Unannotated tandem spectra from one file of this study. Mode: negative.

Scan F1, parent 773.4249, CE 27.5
strong (>30%): 277.2172 217.1445 61.9883
medium (5-30%): 278.2210 253.0932 241.1454 59.0138
weak (<5%): 516.0063 79.9737 72.9239

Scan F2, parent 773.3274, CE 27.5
strong (>30%): 96.9601
medium (5-30%): 96.9695 78.9590
weak (<5%): 79.9574

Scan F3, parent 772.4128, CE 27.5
strong (>30%): 61.9883

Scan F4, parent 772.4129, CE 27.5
strong (>30%): 61.9883

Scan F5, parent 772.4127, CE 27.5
strong (>30%): 61.9883

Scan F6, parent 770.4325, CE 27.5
strong (>30%): 61.9883

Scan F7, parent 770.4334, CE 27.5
strong (>30%): 61.9883

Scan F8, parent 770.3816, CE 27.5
strong (>30%): 61.9883

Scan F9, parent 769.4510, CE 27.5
strong (>30%): 279.2338 255.2327 78.9591 61.9882
medium (5-30%): 280.2378 277.2157 209.1182 179.0447 70.9179 70.9147

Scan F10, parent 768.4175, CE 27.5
strong (>30%): 61.9883

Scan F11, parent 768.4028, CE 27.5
strong (>30%): 61.9883

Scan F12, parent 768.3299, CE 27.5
strong (>30%): 61.9883

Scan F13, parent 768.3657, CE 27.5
strong (>30%): 61.9883

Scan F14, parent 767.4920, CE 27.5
strong (>30%): 88.9881
medium (5-30%): 60.9931
weak (<5%): 89.0245

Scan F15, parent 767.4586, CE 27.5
strong (>30%): 277.2171 211.1338
medium (5-30%): 278.2207 253.0929 212.1372 183.1388 59.0138
weak (<5%): 447.2240

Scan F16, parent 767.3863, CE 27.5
strong (>30%): 767.3853 197.1183 61.9883
medium (5-30%): 289.1814 223.1338 211.1340 209.1178 179.1080 59.0139
weak (<5%): 69.0344

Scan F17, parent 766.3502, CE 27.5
strong (>30%): 61.9883

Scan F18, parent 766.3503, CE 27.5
strong (>30%): 61.9883

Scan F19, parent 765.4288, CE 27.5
strong (>30%): 211.1339
medium (5-30%): 447.2235 212.1372 183.1391 61.9883 59.0138
weak (<5%): 623.3425 253.0931

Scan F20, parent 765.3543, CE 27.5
strong (>30%): 88.9881
medium (5-30%): 89.0245 60.9931

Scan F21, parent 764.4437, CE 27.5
strong (>30%): 61.9883

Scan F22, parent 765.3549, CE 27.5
strong (>30%): 88.9881
medium (5-30%): 89.0245 60.9931

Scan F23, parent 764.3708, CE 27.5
strong (>30%): 61.9883

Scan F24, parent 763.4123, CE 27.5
strong (>30%): 241.1444 211.1338
medium (5-30%): 447.2228 273.1706 253.0927 242.1473 212.1373 183.1388 61.9883 59.0138

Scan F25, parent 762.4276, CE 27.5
strong (>30%): 61.9883

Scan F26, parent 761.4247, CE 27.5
strong (>30%): 255.2326 197.1179 61.9884
medium (5-30%): 277.2180 227.1292 59.0137

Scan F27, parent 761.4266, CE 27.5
strong (>30%): 761.4354 277.2167 211.1340 185.1181 61.9884
medium (5-30%): 447.3246 377.0221 209.1169 88.9876 57.0158

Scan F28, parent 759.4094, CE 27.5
strong (>30%): 277.2168 61.9883
medium (5-30%): 759.4051 709.4513 227.1290 209.1178 201.1138 78.9592 70.9940 59.0138

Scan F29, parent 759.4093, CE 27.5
strong (>30%): 277.2173 209.1185 61.9884
medium (5-30%): 759.4139 278.2199 263.0895 253.0932 227.1293 219.1001 210.1218

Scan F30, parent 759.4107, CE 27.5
strong (>30%): 277.2180 255.2333 209.1186
medium (5-30%): 745.8233 649.9666 617.3210 594.3078 229.2747 227.1277 59.0135

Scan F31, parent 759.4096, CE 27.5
strong (>30%): 759.4100 277.2168 209.1179
medium (5-30%): 279.0917 278.2205 255.2311 227.1283 196.8755 61.9881 59.0137

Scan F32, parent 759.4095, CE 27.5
strong (>30%): 277.2173 209.1183 61.9883
medium (5-30%): 759.4109 253.0921 235.0819 227.1296
weak (<5%): 278.2203 71.0140

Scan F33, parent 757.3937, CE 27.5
strong (>30%): 757.3972 461.2060 277.2164 259.1538 255.2334 225.1131 207.1021 61.9883
medium (5-30%): 278.2201 152.9710

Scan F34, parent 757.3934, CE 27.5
strong (>30%): 757.3922 277.2173 225.1135 209.1179
medium (5-30%): 721.4194 684.4305 278.2196 255.2324 199.1337 61.9883

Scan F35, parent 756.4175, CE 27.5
strong (>30%): 61.9883

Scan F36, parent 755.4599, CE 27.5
strong (>30%): 277.2171 259.1549
medium (5-30%): 278.2207 253.0928 235.0823 199.1340 183.1028 59.0138
weak (<5%): 260.1580 61.9883

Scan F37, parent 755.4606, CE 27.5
strong (>30%): 277.2171 259.1548
medium (5-30%): 278.2203 260.1582 253.0928 183.1025
weak (<5%): 209.1183 199.1339 61.9883 59.0138

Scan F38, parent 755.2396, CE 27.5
strong (>30%): 447.0930 327.0507
medium (5-30%): 448.0963 357.0613 328.0546 299.0558 298.0475 297.0400 284.0322 133.0294

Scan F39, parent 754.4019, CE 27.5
strong (>30%): 61.9883

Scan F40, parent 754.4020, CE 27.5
strong (>30%): 61.9883
medium (5-30%): 197.1185
weak (<5%): 278.2210 277.2174 198.1219

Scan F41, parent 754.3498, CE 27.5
strong (>30%): 61.9883

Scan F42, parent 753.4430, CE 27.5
strong (>30%): 277.2172 197.1183 61.9883
medium (5-30%): 278.2205 253.0929 198.1218 59.0138
weak (<5%): 433.2074 195.1022 169.1235

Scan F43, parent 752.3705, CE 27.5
strong (>30%): 61.9883

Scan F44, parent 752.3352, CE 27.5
strong (>30%): 61.9883

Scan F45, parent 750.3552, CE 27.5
strong (>30%): 61.9883

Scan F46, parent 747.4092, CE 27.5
strong (>30%): 277.2167 171.1026 61.9883
medium (5-30%): 747.3989 684.3969 620.2984 255.2333 219.9920 197.1180 157.9795

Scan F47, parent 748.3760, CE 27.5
strong (>30%): 61.9883

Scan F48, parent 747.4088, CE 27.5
strong (>30%): 277.2168 255.2332 171.1023 61.9882
medium (5-30%): 747.4005 227.1292 209.1181 197.1187 103.8708 78.9590

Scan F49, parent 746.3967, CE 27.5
strong (>30%): 61.9883
medium (5-30%): 683.4009 125.0973
weak (<5%): 684.4050 277.2169 187.0977

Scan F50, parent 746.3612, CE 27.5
strong (>30%): 61.9883

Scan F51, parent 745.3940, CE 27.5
strong (>30%): 61.9883
medium (5-30%): 745.3984 683.3979 277.2178 187.0979 125.0972 88.9880
weak (<5%): 195.1024 89.0244 78.9590

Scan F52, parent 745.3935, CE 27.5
strong (>30%): 277.2159 195.1026 152.9960 78.9591 61.9883
medium (5-30%): 678.8522 532.7710 365.6648 281.2493 59.0138

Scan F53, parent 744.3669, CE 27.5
strong (>30%): 61.9883

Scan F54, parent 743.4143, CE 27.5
strong (>30%): 277.2170 255.2327 211.1335 152.9958 78.9590 61.9882
medium (5-30%): 566.7312 514.8220 279.2311 174.1093

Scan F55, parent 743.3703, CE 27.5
strong (>30%): 88.9881
medium (5-30%): 89.0244 60.9931
weak (<5%): 61.9883

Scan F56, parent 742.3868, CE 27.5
strong (>30%): 61.9883
medium (5-30%): 209.1181
weak (<5%): 278.2206 277.2173 210.1216 201.1131

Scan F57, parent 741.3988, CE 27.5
strong (>30%): 505.2563 277.2174 152.9964 78.9591
medium (5-30%): 253.2171 247.0012 145.1679 96.9693 61.9883 59.0754

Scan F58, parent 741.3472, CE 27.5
strong (>30%): 61.9883
medium (5-30%): 741.3420 227.1295 209.1182 96.9601 88.9880 59.0138
weak (<5%): 687.3629 241.1454 72.9932

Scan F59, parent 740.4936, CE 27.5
strong (>30%): 61.9883

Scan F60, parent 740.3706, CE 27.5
strong (>30%): 61.9883
weak (<5%): 211.1338

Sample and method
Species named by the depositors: Tamarindus indica
Mass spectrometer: Q Exactive
Data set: Reference metabolome of Tamarindus indica, several tissues, redundant spectra removed
